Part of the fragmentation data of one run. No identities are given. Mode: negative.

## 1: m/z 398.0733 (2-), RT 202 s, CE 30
{"mass_to_charge": [85.0293, 99.0084, 113.0241, 119.0498, 145.0290, 149.0449, 163.0395, 175.0239, 193.0512, 223.1329, 269.0444, 270.0477, 284.0314, 285.0373, 299.0547, 300.0584, 333.0448, 351.0550],
 "ab": [58, 111, 150, 155, 123, 42, 421, 49, 108, 43, 368, 43, 297, 87, 1000, 150, 100, 73]}

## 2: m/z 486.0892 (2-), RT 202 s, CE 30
{"mass_to_charge": [113.0240, 145.0290, 157.0134, 163.0392, 175.0236, 193.0332, 269.0443, 270.0474, 284.0314, 285.0375, 299.0547, 300.0581, 351.0553, 509.0761, 510.0800, 527.0878, 673.1226, 703.1343],
 "ab": [312, 119, 51, 65, 61, 112, 723, 98, 272, 80, 1000, 147, 186, 239, 42, 118, 67, 54]}

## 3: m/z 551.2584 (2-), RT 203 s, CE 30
{"mass_to_charge": [119.0345, 131.0345, 143.0344, 149.0448, 163.0602, 205.0706, 478.2315, 542.2516, 542.7573, 551.2578, 601.3726, 619.3801, 701.3902, 733.4114, 777.4038, 778.4067, 953.4709, 954.4725],
 "ab": [11, 20, 21, 20, 18, 31, 11, 28, 17, 1000, 24, 26, 10, 24, 35, 14, 111, 56]}

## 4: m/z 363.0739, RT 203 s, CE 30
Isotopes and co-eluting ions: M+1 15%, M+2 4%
{"mass_to_charge": [96.9597, 363.0737],
 "ab": [116, 1000]}

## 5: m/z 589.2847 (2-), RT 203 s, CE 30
{"mass_to_charge": [124.3985, 124.5098, 143.0346, 161.0445, 163.0603, 205.0711, 486.2445, 486.7465, 559.2736, 559.7746, 957.5031, 958.5098, 1101.5355, 1119.5538, 1120.5573, 1121.5603],
 "ab": [50, 27, 28, 25, 21, 29, 96, 44, 92, 69, 85, 44, 23, 1000, 548, 135]}

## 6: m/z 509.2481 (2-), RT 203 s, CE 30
{"mass_to_charge": [106.6118, 106.7236, 113.0240, 131.0345, 157.0134, 269.0460, 299.0552, 315.0487, 329.0270, 329.0699, 351.0558, 479.2383, 479.7404, 827.4404, 828.4462, 959.4814, 960.4843, 961.4843],
 "ab": [44, 24, 82, 44, 31, 26, 60, 24, 25, 42, 24, 66, 50, 109, 37, 1000, 496, 105]}

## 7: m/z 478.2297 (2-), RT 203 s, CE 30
{"mass_to_charge": [101.0241, 113.0241, 119.0344, 131.0344, 149.0449, 157.0132, 478.2292, 479.7350, 601.3707, 619.3881, 701.3912, 733.4200, 777.4036, 778.4103, 781.4357, 807.4133, 808.4153, 809.4198],
 "ab": [62, 51, 25, 21, 26, 10, 1000, 19, 23, 19, 15, 17, 33, 12, 12, 168, 83, 21]}

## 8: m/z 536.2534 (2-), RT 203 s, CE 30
{"mass_to_charge": [113.0239, 131.0345, 137.0238, 143.0348, 149.0449, 152.0110, 205.0711, 399.0910, 527.2473, 527.7457, 536.2524, 601.3719, 619.3828, 733.4138, 777.4016, 778.4028, 923.4610, 924.4619],
 "ab": [55, 40, 76, 20, 18, 38, 32, 177, 35, 18, 1000, 22, 27, 45, 35, 18, 144, 67]}

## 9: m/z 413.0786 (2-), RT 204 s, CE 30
{"mass_to_charge": [96.9598, 99.0086, 113.0241, 119.0498, 145.0290, 163.0395, 175.0239, 193.0513, 223.0602, 269.0446, 270.0476, 284.0307, 299.0549, 314.0421, 315.0474, 329.0653, 330.0685, 333.0450],
 "ab": [179, 161, 239, 167, 134, 448, 95, 148, 179, 649, 98, 117, 431, 304, 100, 1000, 172, 157]}

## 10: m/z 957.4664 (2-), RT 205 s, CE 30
{"mass_to_charge": [157.0134, 619.3810, 701.3853, 777.4028, 778.4083, 895.4669, 896.4692, 913.4772, 957.4659, 959.4651, 1089.5387],
 "ab": [9, 11, 9, 57, 14, 33, 8, 9, 1000, 12, 9]}

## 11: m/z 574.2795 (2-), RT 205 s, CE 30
{"mass_to_charge": [121.0639, 121.1754, 131.0344, 143.0346, 205.0713, 1071.5366, 1089.5441, 1090.5454, 1091.5465],
 "ab": [48, 27, 33, 23, 29, 22, 1000, 524, 119]}

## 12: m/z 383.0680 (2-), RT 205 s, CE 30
{"mass_to_charge": [85.0293, 99.0084, 113.0240, 119.0498, 145.0291, 163.0395, 164.0428, 175.0238, 193.0339, 269.0444, 270.0479, 285.0394, 333.0451, 351.0551, 497.0909],
 "ab": [31, 62, 93, 113, 89, 348, 26, 32, 22, 1000, 146, 20, 66, 48, 42]}

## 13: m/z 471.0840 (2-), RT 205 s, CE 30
{"mass_to_charge": [99.0084, 113.0240, 145.0289, 157.0135, 163.0392, 175.0240, 193.0343, 269.0443, 270.0477, 351.0551, 509.0763, 510.0797, 527.0864, 673.1223],
 "ab": [45, 144, 62, 26, 49, 30, 62, 1000, 134, 87, 113, 23, 61, 70]}

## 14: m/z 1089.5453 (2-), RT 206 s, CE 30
{"mass_to_charge": [157.0135, 163.0605, 205.0708, 605.4023, 763.4251, 881.4873, 1027.5446, 1071.5338, 1072.5356, 1089.5431, 1091.5284],
 "ab": [9, 14, 26, 9, 13, 5, 7, 17, 6, 1000, 7]}

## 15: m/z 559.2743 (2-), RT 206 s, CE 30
{"mass_to_charge": [117.7293, 131.0343, 143.0346, 161.0451, 163.0606, 205.0712, 269.0435, 470.2336, 486.2442, 486.7473, 559.2740, 763.4296, 957.5032, 958.5049, 973.4907, 1059.5332, 1060.5366, 1061.5355],
 "ab": [47, 99, 59, 46, 42, 73, 58, 41, 217, 105, 219, 34, 264, 100, 49, 1000, 554, 105]}

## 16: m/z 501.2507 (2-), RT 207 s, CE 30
{"mass_to_charge": [104.8346, 104.9460, 113.0241, 131.0347, 157.0139, 284.0316, 299.0547, 300.0591, 314.0423, 329.0648, 351.0549, 509.0755, 527.0889, 703.1344, 943.4867, 944.4898, 945.4911],
 "ab": [44, 25, 87, 29, 38, 40, 239, 25, 29, 91, 33, 51, 30, 23, 1000, 465, 89]}

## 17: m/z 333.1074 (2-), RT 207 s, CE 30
{"mass_to_charge": [87.0085, 108.0214, 152.0109, 161.1331, 201.1127, 217.0735, 241.0977, 246.1127, 271.1076, 317.0247, 333.1078, 399.0916, 400.0948, 417.1021, 418.1046, 579.2064, 607.2006, 608.2041],
 "ab": [103, 94, 859, 139, 94, 150, 96, 416, 595, 203, 451, 738, 124, 1000, 156, 154, 343, 104]}

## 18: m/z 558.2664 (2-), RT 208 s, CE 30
{"mass_to_charge": [119.0347, 131.0346, 143.0342, 163.0607, 205.0711, 485.2367, 527.2638, 549.2589, 558.2657, 615.3868, 633.3994, 715.4025, 747.4263, 748.4390, 791.4161, 792.4233, 953.4704, 954.4734],
 "ab": [17, 16, 23, 28, 43, 16, 18, 33, 1000, 31, 33, 18, 46, 17, 58, 22, 83, 41]}

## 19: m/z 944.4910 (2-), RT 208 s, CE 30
{"mass_to_charge": [157.0135, 161.0446, 509.0763, 605.4005, 673.1244, 674.1291, 763.4221, 764.4234, 942.9834, 944.4885],
 "ab": [19, 6, 8, 7, 7, 7, 12, 9, 8, 1000]}

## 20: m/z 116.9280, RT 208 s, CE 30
{"mass_to_charge": [73.0293, 74.0245, 99.0085, 99.9254, 116.9281],
 "ab": [102, 5, 12, 36, 1000]}

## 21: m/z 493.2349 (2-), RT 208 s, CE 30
{"mass_to_charge": [113.0240, 143.0345, 205.0708, 455.3148, 462.2334, 473.3251, 478.2292, 478.7301, 479.2329, 484.2281, 493.2342, 587.3555, 617.3618, 631.3456, 632.3487, 661.3591, 779.4184, 780.4187],
 "ab": [97, 45, 90, 50, 67, 79, 482, 200, 52, 43, 1000, 103, 48, 141, 51, 48, 135, 61]}

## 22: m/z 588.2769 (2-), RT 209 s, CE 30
{"mass_to_charge": [131.0349, 143.0352, 161.0448, 163.0609, 205.0713, 267.0715, 285.0391, 286.0430, 299.0570, 329.0653, 420.2051, 455.3124, 486.2451, 559.2721, 957.4905, 1117.5394, 1118.5415, 1119.5522],
 "ab": [59, 43, 63, 52, 71, 59, 460, 215, 84, 123, 182, 63, 52, 103, 73, 953, 579, 1000]}

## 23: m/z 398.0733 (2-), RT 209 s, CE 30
{"mass_to_charge": [85.0293, 99.0084, 113.0240, 119.0499, 134.0368, 163.0393, 175.0237, 193.0502, 223.1331, 267.1228, 269.0443, 270.0478, 284.0315, 299.0547, 300.0592, 333.0451, 351.0543, 527.1013],
 "ab": [39, 74, 114, 30, 87, 100, 43, 268, 164, 56, 1000, 139, 64, 254, 30, 84, 41, 44]}

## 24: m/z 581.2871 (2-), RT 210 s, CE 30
{"mass_to_charge": [122.6211, 122.7326, 143.0342, 163.0607, 205.0712, 462.2003, 1103.5598, 1104.5620, 1105.5662],
 "ab": [48, 29, 22, 23, 25, 26, 1000, 543, 102]}

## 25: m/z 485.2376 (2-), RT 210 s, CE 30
{"mass_to_charge": [103.0399, 113.0240, 119.0347, 157.0131, 269.0444, 284.0312, 299.0549, 351.0544, 485.2374, 509.0767, 615.3858, 633.3970, 715.3979, 747.4304, 791.4211, 792.4219, 807.4132, 808.4182],
 "ab": [18, 70, 32, 16, 107, 23, 110, 16, 1000, 36, 24, 27, 16, 27, 44, 19, 109, 51]}

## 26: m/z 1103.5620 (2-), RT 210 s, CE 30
{"mass_to_charge": [157.0135, 161.0448, 163.0605, 205.0709, 473.3605, 587.3922, 619.4172, 777.4399, 895.4991, 957.4997, 1041.5537, 1085.5503, 1086.5497, 1103.5579, 1105.5514],
 "ab": [10, 6, 16, 27, 7, 8, 8, 14, 6, 5, 7, 19, 7, 1000, 9]}

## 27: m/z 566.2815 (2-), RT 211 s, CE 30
{"mass_to_charge": [119.2867, 119.3980, 121.0290, 131.0344, 143.0345, 163.0614, 164.0714, 193.0508, 205.0707, 225.0065, 299.0453, 357.1326, 387.1433, 473.3589, 485.2377, 1073.5488, 1074.5518, 1075.5531],
 "ab": [48, 25, 68, 35, 34, 24, 87, 25, 38, 90, 31, 28, 74, 24, 56, 1000, 499, 130]}

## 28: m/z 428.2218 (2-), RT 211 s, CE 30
{"mass_to_charge": [96.9598, 98.9556, 113.0241, 242.0094, 256.9964, 257.9996, 258.9935, 307.1909, 312.0507, 384.2371, 385.2422, 395.0999, 398.2100, 413.9666, 665.3885, 797.4297, 798.4335, 799.4354],
 "ab": [1000, 57, 93, 38, 663, 137, 74, 39, 58, 222, 38, 33, 53, 104, 85, 869, 361, 82]}

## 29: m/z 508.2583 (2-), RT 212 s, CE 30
{"mass_to_charge": [106.3922, 113.0242, 119.0346, 157.0139, 339.1806, 455.3136, 456.3216, 957.5025, 958.5057, 959.5004],
 "ab": [44, 52, 23, 21, 56, 95, 24, 1000, 477, 98]}

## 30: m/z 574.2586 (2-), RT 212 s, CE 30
{"mass_to_charge": [131.0346, 143.0344, 145.0504, 269.0445, 277.0919, 285.0394, 329.0652, 337.1132, 455.3146, 456.3185, 544.2537, 544.7537, 679.3690, 865.4587, 1089.5424, 1090.5468, 1091.5345, 1103.5568],
 "ab": [161, 91, 97, 90, 95, 94, 152, 293, 1000, 241, 528, 248, 138, 131, 776, 448, 97, 106]}

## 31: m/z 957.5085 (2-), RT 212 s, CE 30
{"mass_to_charge": [157.0136, 161.0449, 179.0552, 205.0706, 455.3144, 456.3184, 473.3615, 587.3926, 619.4197, 777.4375, 795.4175, 957.4998, 959.4847, 1119.5504],
 "ab": [11, 5, 6, 6, 63, 11, 8, 6, 6, 11, 10, 1000, 8, 7]}

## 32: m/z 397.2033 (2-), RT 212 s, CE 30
{"mass_to_charge": [85.0293, 89.0242, 101.0240, 113.0240, 116.0112, 131.0346, 149.0452, 157.0139, 193.0495, 269.0446, 397.2031, 469.3304, 619.3824, 620.3858, 645.3618, 646.3651, 647.3707, 719.4033],
 "ab": [83, 164, 18, 102, 24, 23, 29, 16, 16, 67, 1000, 11, 84, 33, 212, 74, 10, 14]}

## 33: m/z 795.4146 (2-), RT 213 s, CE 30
{"mass_to_charge": [157.0135, 175.0239, 619.3816, 620.3848, 719.3970, 777.4048, 795.4128, 797.4222],
 "ab": [11, 8, 30, 6, 10, 5, 1000, 18]}

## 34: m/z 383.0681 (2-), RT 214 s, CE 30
{"mass_to_charge": [85.0292, 99.0084, 113.0240, 119.0499, 145.0291, 163.0395, 164.0430, 173.0925, 175.0240, 269.0444, 270.0479, 333.0447, 351.0555, 497.0932],
 "ab": [37, 64, 88, 133, 90, 363, 30, 63, 34, 1000, 146, 60, 45, 34]}

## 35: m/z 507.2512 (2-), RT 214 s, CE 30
{"mass_to_charge": [113.0241, 283.0236, 284.0312, 285.0385, 313.0342, 314.0415, 413.2159, 463.1007, 470.2315, 470.7323, 486.2446, 486.7462, 487.2479, 795.4144, 925.4749, 955.4869, 956.4919, 957.5021],
 "ab": [76, 78, 198, 121, 79, 74, 73, 141, 185, 88, 1000, 464, 115, 76, 71, 147, 88, 726]}

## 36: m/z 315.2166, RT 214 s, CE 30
{"mass_to_charge": [59.0136, 165.9902, 272.0315, 300.0262, 301.0298],
 "ab": [21, 61, 55, 1000, 135]}

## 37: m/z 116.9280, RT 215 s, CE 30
{"mass_to_charge": [73.0293, 99.0085, 99.9254, 116.9281],
 "ab": [123, 13, 36, 1000]}

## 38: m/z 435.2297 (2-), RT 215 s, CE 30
{"mass_to_charge": [96.9598, 113.0242, 175.0238, 185.1178, 249.0604, 267.0710, 309.0815, 316.1759, 332.1906, 332.6909, 405.2171, 405.7208, 489.3585, 649.3951, 665.3881, 811.4453, 812.4481, 813.4490],
 "ab": [74, 148, 24, 33, 150, 27, 44, 34, 136, 42, 59, 25, 24, 28, 31, 1000, 407, 86]}

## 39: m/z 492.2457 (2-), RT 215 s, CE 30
{"mass_to_charge": [113.0241, 298.0471, 312.0625, 314.0435, 329.0652, 382.1981, 434.0991, 449.1222, 455.2277, 455.7296, 461.2241, 471.2399, 471.7420, 472.2438, 765.4016, 797.4231, 925.4806, 927.4913],
 "ab": [113, 583, 102, 42, 131, 36, 42, 1000, 62, 38, 43, 420, 200, 44, 66, 34, 61, 45]}

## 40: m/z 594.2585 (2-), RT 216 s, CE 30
{"mass_to_charge": [205.0704, 520.2583, 520.7613, 542.2529, 542.7523, 551.2581, 551.7622, 572.2629, 572.7642, 573.2659, 619.3818, 733.4105, 777.4048, 995.4817, 996.4836],
 "ab": [24, 54, 25, 51, 29, 71, 43, 1000, 551, 124, 24, 26, 48, 91, 51]}

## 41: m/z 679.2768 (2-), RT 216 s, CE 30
{"mass_to_charge": [152.0115, 157.0138, 205.0724, 284.0317, 285.0351, 299.0548, 300.0575, 329.0650, 470.2315, 486.2458, 486.7458, 619.3829, 1015.5076, 1015.7825, 1016.5094, 1017.5042, 1059.4949, 1060.5094],
 "ab": [28, 37, 25, 279, 43, 1000, 130, 52, 30, 144, 65, 26, 459, 27, 255, 42, 36, 32]}

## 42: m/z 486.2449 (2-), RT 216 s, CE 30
{"mass_to_charge": [113.0240, 205.0709, 269.0445, 346.1693, 346.6708, 382.1995, 397.2033, 397.7055, 413.2163, 413.7179, 470.2320, 470.7334, 471.2352, 477.2406, 486.2448, 795.4141, 796.4174, 827.4402],
 "ab": [87, 37, 131, 48, 36, 33, 123, 49, 88, 40, 319, 148, 34, 36, 1000, 149, 59, 73]}

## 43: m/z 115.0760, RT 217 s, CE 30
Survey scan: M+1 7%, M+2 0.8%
{"mass_to_charge": [114.0557, 114.9337, 115.0760, 115.0975],
 "ab": [95, 37, 1000, 8]}

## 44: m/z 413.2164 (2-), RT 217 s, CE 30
{"mass_to_charge": [87.0450, 89.0241, 101.0242, 113.0240, 382.1980, 382.6996, 397.2032, 397.7047, 398.2060, 403.2031, 404.2115, 413.2148, 617.3676, 618.3718, 695.3610, 707.3622, 708.3681, 765.4012],
 "ab": [47, 40, 58, 45, 135, 51, 586, 260, 48, 44, 22, 1000, 28, 25, 40, 52, 24, 35]}

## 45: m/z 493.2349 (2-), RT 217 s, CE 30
{"mass_to_charge": [113.0241, 163.0604, 205.0706, 298.0471, 449.1218, 462.2339, 484.2288, 484.7330, 485.3237, 486.3282, 493.2343, 503.3353, 585.3411, 599.3570, 617.3659, 618.3676, 661.3569, 662.3605],
 "ab": [46, 24, 38, 54, 93, 23, 42, 22, 53, 22, 1000, 57, 34, 27, 82, 25, 107, 33]}

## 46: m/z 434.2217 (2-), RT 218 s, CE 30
{"mass_to_charge": [113.0241, 120.0121, 152.9953, 164.0712, 247.1368, 269.0445, 283.0237, 284.0311, 285.0382, 327.1797, 328.1873, 332.1906, 397.2031, 397.7065, 413.2159, 413.7180, 809.4303, 811.4457],
 "ab": [218, 93, 202, 87, 300, 336, 212, 363, 223, 187, 82, 106, 245, 100, 521, 310, 152, 1000]}

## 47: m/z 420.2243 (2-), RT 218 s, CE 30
{"mass_to_charge": [89.0242, 96.9600, 101.0240, 113.0241, 171.1385, 201.1484, 229.1794, 247.1372, 283.0234, 285.0398, 359.2785, 360.2818, 361.2945, 485.3255, 503.3354, 661.3591, 781.4339, 782.4404],
 "ab": [162, 321, 189, 205, 172, 373, 126, 144, 155, 122, 1000, 345, 212, 142, 169, 291, 624, 248]}

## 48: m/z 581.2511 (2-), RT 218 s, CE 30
{"mass_to_charge": [131.0346, 143.0348, 193.0345, 205.0702, 285.0381, 337.1131, 346.1689, 346.6705, 455.3142, 456.3187, 551.2392, 551.7405, 693.3465, 694.3496, 1101.5587, 1102.5414, 1103.5629, 1104.5640],
 "ab": [425, 178, 711, 221, 177, 465, 725, 196, 764, 223, 1000, 546, 593, 173, 198, 223, 675, 346]}

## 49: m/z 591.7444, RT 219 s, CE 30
{"mass_to_charge": [71.0135, 89.0242, 99.0085, 101.0241, 113.0241, 269.0446, 270.0479, 285.0400, 413.2174, 413.7172],
 "ab": [28, 27, 23, 25, 28, 1000, 146, 45, 52, 28]}

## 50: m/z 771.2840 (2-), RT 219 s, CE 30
{"mass_to_charge": [269.0444, 270.0479, 285.0393, 286.0425, 299.0553, 329.0648, 333.0444, 503.3372, 661.3568, 662.3599, 925.4761, 926.4761, 985.4622, 987.4760, 988.4794, 989.4800],
 "ab": [912, 114, 860, 106, 42, 20, 23, 23, 89, 30, 96, 39, 24, 1000, 471, 67]}

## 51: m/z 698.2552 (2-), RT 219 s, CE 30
{"mass_to_charge": [269.0444, 270.0476, 285.0393, 286.0430, 661.3563, 662.3588, 698.2518, 779.4201, 841.4188, 842.4215, 843.4250],
 "ab": [743, 98, 807, 105, 67, 20, 32, 49, 1000, 413, 65]}

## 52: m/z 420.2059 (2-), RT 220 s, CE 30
{"mass_to_charge": [89.0242, 99.0085, 101.0241, 113.0241, 119.0347, 247.1361, 359.2787, 420.2058, 485.3246, 503.3357, 504.3409, 585.3405, 599.3590, 617.3668, 618.3730, 661.3572, 662.3589, 695.3621],
 "ab": [38, 17, 54, 35, 20, 20, 19, 1000, 47, 55, 18, 36, 17, 47, 20, 81, 29, 20]}

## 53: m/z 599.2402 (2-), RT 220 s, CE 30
{"mass_to_charge": [151.0034, 269.0448, 285.0393, 286.0435, 329.0654, 358.1390, 413.2154, 413.7177, 420.2056, 478.1974, 523.2023, 555.1283, 827.4367, 869.4498, 870.4547, 871.4633, 913.4422, 914.4365],
 "ab": [24, 89, 1000, 124, 40, 44, 50, 21, 31, 34, 28, 36, 41, 418, 206, 29, 114, 44]}

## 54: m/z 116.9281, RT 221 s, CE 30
{"mass_to_charge": [73.0293, 74.0246, 99.0085, 99.9255, 116.9281],
 "ab": [141, 5, 15, 35, 1000]}

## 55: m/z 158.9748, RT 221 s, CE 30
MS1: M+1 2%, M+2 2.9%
{"mass_to_charge": [100.9333, 101.9334, 158.9749],
 "ab": [1000, 54, 33]}

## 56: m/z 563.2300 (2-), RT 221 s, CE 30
{"mass_to_charge": [137.0241, 269.0450, 285.0393, 286.0426, 402.1899, 503.3319, 661.3581, 662.3560, 779.4208, 780.4237, 841.4195, 842.4213, 843.4198],
 "ab": [61, 25, 1000, 125, 31, 28, 85, 26, 58, 25, 571, 223, 39]}

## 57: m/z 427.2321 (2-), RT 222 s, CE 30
{"mass_to_charge": [96.9597, 99.0084, 100.9333, 113.0242, 116.9280, 256.9964, 268.0377, 269.0437, 293.0477, 322.0500, 327.2171, 347.0212, 373.1106, 384.2374, 391.1186, 795.4498, 796.4553, 797.4587],
 "ab": [243, 55, 239, 139, 326, 57, 66, 125, 140, 108, 159, 117, 178, 432, 171, 1000, 453, 96]}

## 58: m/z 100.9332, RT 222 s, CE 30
{"mass_to_charge": [55.0188, 57.0344, 59.0136, 73.0293, 100.9333],
 "ab": [8, 18, 21, 62, 1000]}

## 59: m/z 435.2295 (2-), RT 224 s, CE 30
{"mass_to_charge": [96.9597, 99.0085, 101.0241, 113.0242, 128.0346, 243.0473, 269.0453, 405.2211, 649.3927, 650.3983, 809.4302, 810.4351, 811.4456, 812.4479, 813.4506],
 "ab": [56, 34, 39, 88, 22, 33, 33, 22, 70, 28, 41, 34, 1000, 448, 95]}

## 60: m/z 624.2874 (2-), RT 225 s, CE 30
{"mass_to_charge": [157.0138, 205.0710, 247.0817, 417.1024, 449.3259, 777.4343, 999.5161, 1041.5634, 1085.5491, 1103.5632, 1104.5635, 1145.5698, 1146.5731, 1147.5785],
 "ab": [22, 31, 30, 27, 32, 37, 32, 20, 26, 36, 22, 1000, 579, 159]}

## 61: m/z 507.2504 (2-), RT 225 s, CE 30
{"mass_to_charge": [284.0314, 299.0175, 301.0342, 314.0414, 315.0496, 397.2033, 413.2172, 448.0773, 463.1011, 464.1051, 470.2321, 470.7338, 486.2446, 486.7462, 487.2495, 507.2470, 795.4158, 955.4866],
 "ab": [81, 85, 95, 77, 111, 92, 66, 80, 623, 151, 251, 100, 1000, 477, 97, 66, 102, 132]}

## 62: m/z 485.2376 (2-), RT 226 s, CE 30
{"mass_to_charge": [113.0239, 115.0395, 143.0345, 163.0604, 205.0709, 241.0015, 412.2075, 439.3211, 469.3300, 470.2312, 476.2317, 485.2359, 487.3401, 569.3466, 601.3716, 602.3739, 645.3611, 646.3653],
 "ab": [46, 19, 29, 28, 44, 128, 31, 19, 47, 26, 37, 1000, 68, 30, 99, 39, 118, 40]}

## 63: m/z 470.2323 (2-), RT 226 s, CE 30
{"mass_to_charge": [101.0241, 113.0240, 131.0344, 143.0343, 205.0709, 269.0446, 397.2027, 439.3202, 455.2274, 461.2264, 470.2319, 487.3404, 569.3469, 601.3724, 602.3757, 645.3618, 646.3643, 765.4025],
 "ab": [33, 57, 43, 33, 42, 144, 30, 30, 40, 45, 1000, 87, 36, 110, 37, 106, 37, 36]}

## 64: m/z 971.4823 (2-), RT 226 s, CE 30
{"mass_to_charge": [157.0135, 163.0607, 205.0708, 469.3302, 487.3403, 569.3438, 601.3717, 619.3826, 645.3610, 646.3640, 763.4231, 764.4243, 909.4804, 910.4845, 927.4946, 953.4709, 971.4808, 973.4763],
 "ab": [7, 11, 18, 8, 20, 8, 30, 7, 68, 15, 32, 7, 66, 19, 7, 19, 1000, 9]}

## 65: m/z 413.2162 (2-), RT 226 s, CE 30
{"mass_to_charge": [87.0449, 89.0241, 99.0085, 101.0241, 113.0241, 119.0346, 211.1331, 329.0654, 382.1979, 382.6992, 397.2031, 397.7047, 398.2067, 403.2024, 413.2144, 695.3605, 707.3627, 765.4021],
 "ab": [44, 42, 27, 66, 56, 25, 39, 33, 136, 48, 546, 229, 48, 40, 1000, 38, 43, 33]}

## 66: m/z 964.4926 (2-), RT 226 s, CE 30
{"mass_to_charge": [163.0603, 205.0708, 327.2165, 601.3710, 645.3608, 646.3641, 763.4241, 909.4810, 910.4855, 927.4891, 928.4929, 955.4898, 957.5016, 958.5040, 959.5054, 971.4808, 972.4831, 973.4858],
 "ab": [30, 52, 55, 35, 84, 29, 37, 84, 33, 45, 33, 30, 996, 423, 70, 1000, 413, 79]}

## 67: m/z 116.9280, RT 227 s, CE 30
{"mass_to_charge": [73.0293, 99.0085, 99.9254, 116.9281],
 "ab": [129, 14, 32, 1000]}

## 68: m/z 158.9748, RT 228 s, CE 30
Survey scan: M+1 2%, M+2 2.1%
{"mass_to_charge": [100.9333, 101.9334, 113.0968, 116.9284, 158.9748],
 "ab": [1000, 59, 21, 21, 27]}

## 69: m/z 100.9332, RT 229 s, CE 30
{"mass_to_charge": [55.0187, 57.0344, 59.0136, 73.0293, 100.9333],
 "ab": [8, 14, 19, 52, 1000]}

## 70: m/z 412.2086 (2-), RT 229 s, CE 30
{"mass_to_charge": [89.0242, 99.0084, 101.0241, 113.0241, 119.0345, 382.1982, 397.2032, 403.2025, 412.2082, 469.3302, 487.3407, 569.3466, 601.3727, 602.3782, 645.3618, 646.3660, 695.3634, 707.3615],
 "ab": [54, 26, 76, 56, 34, 84, 391, 31, 1000, 54, 72, 44, 73, 28, 106, 38, 28, 28]}

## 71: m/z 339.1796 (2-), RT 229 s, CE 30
{"mass_to_charge": [75.0085, 83.0499, 85.0292, 89.0241, 113.0240, 116.0111, 157.0136, 223.1336, 251.1647, 330.1744, 339.1795, 503.3358, 504.3394, 533.3110, 583.3256, 599.3561, 603.3517, 604.3547],
 "ab": [127, 67, 125, 21, 86, 42, 24, 16, 20, 16, 1000, 332, 103, 38, 16, 29, 42, 16]}

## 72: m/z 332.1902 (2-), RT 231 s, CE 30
{"mass_to_charge": [75.0085, 83.0502, 85.0292, 113.0241, 213.1387, 301.1722, 301.6737, 308.1812, 316.1774, 316.6791, 317.1801, 322.1773, 323.1850, 332.1907, 457.3313, 489.3562, 533.3085, 603.3530],
 "ab": [72, 32, 75, 49, 28, 214, 87, 29, 769, 297, 38, 60, 34, 1000, 53, 43, 37, 36]}

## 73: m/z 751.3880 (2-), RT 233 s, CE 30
{"mass_to_charge": [269.0444, 333.0448, 481.0960, 489.3555, 617.3669, 647.3766, 648.3801, 665.3870, 666.3899, 707.3972, 708.4007, 751.3929],
 "ab": [32, 25, 34, 21, 64, 158, 33, 1000, 229, 377, 106, 101]}

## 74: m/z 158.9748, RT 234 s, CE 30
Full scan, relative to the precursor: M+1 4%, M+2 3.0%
{"mass_to_charge": [100.9332, 101.9333, 158.9749],
 "ab": [1000, 60, 33]}

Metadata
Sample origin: Medicago sativa (alfalfa silage)
Mass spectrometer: Thermo Orbitrap Exploris 120
Preparation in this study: Freeze-dried silage extracted with methanol:acetonitrile:water (2:2:1) with internal standards, sonicated. Kinetex C18 UPLC, Orbitrap Exploris 120, positive and negative ESI, data-dependent MS/MS.
Treatment: no inoculation (water spray control)
Material: alfalfa silage
Method: negative mode
Sample: chromatography: Reversed phase; Phenomenex Kinetex HILIC (50 x 2.1 mm, 2.6 μm); sample source: CK Silage
Data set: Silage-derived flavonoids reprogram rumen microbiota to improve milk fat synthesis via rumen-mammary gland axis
